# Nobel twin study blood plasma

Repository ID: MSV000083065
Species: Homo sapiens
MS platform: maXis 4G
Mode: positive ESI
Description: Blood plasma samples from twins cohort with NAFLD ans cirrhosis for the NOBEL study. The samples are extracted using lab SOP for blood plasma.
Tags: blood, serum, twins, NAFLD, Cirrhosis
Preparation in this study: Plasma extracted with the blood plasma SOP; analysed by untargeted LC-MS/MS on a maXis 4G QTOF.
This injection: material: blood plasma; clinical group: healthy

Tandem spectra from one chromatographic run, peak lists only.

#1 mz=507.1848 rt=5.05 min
113.962:124
136.920:183
171.114:106
172.941:206
190.952:111
195.961:111
229.935:108
234.952:162
343.141:242
411.217:106
425.135:149
441.115:113
443.142:999
444.142:226
459.114:180
462.154:149
484.165:149
502.176:116

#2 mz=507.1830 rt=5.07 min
113.964:165
136.926:325
154.934:422
154.988:194
189.130:144
197.132:141
211.932:158
271.208:144
327.162:156
361.147:163
411.218:112
442.112:192
443.146:999
444.146:201
445.137:133
459.105:112
461.151:218
486.165:122

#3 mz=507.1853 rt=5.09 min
136.921:224
154.933:453
172.949:156
197.131:171
213.970:297
234.948:253
285.184:288
300.141:136
331.188:546
332.189:212
343.136:161
345.167:171
407.126:231
443.142:999
444.141:154
459.122:168
484.167:154
504.222:134

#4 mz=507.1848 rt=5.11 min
113.962:115
136.921:249
154.931:230
195.962:124
213.969:102
285.186:474
331.192:548
332.188:272
343.155:104
345.168:154
348.134:97
425.127:140
426.139:127
443.142:999
459.118:97
461.162:107
502.174:104
505.202:180

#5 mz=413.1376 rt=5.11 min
107.088:131
142.938:999
157.106:153
160.943:127
166.127:103
198.136:149
214.167:129
253.195:237
254.201:385
257.031:112
271.196:125
272.213:314
297.093:95
333.213:116
345.174:95
351.164:140
352.172:190
413.140:151

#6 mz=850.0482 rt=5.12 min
155.089:68
177.984:60
227.928:127
232.926:62
245.934:88
253.194:69
271.204:161
272.204:65
319.938:85
635.955:50
665.687:53
675.989:66
808.005:999
809.013:128
810.014:70
834.907:50
842.028:72
850.051:58

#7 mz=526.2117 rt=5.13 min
136.922:193
154.933:115
172.940:208
262.129:168
327.162:163
335.256:136
345.173:195
346.177:119
346.966:125
407.125:265
425.135:136
443.141:999
444.141:131
448.147:127
462.169:187
484.173:201
502.169:163
507.195:127

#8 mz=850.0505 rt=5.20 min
146.967:80
169.062:85
227.929:80
259.125:85
262.905:77
271.209:139
389.077:85
431.942:78
452.291:100
464.276:77
494.202:89
563.963:103
675.985:89
744.228:84
806.819:87
808.002:999
808.997:313
850.052:151

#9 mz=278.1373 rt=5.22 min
98.971:68
108.044:77
112.082:102
128.062:75
157.023:66
161.046:72
181.109:72
185.137:81
194.963:81
204.003:70
208.999:68
218.122:177
219.123:75
223.119:98
231.118:102
260.162:109
273.137:98
278.137:999

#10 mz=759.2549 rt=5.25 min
167.039:72
181.054:64
235.064:779
236.069:68
253.074:985
271.087:979
272.089:150
279.055:85
297.063:174
315.075:313
316.081:71
431.174:94
475.165:202
476.154:65
519.156:999
520.161:312
537.169:574
538.162:123

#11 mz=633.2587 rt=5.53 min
146.930:189
177.031:176
197.130:163
216.066:166
228.092:271
255.214:238
291.154:235
299.136:464
400.315:176
418.348:196
427.148:209
455.365:193
478.201:199
482.229:199
615.237:438
630.405:166
631.277:232
633.261:999

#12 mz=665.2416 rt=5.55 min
211.086:223
229.100:412
233.090:355
255.110:329
273.090:259
292.973:219
315.130:675
333.116:267
441.142:241
443.148:259
444.191:245
493.182:294
511.195:837
528.216:324
529.208:999
530.211:473
572.006:320
632.452:403
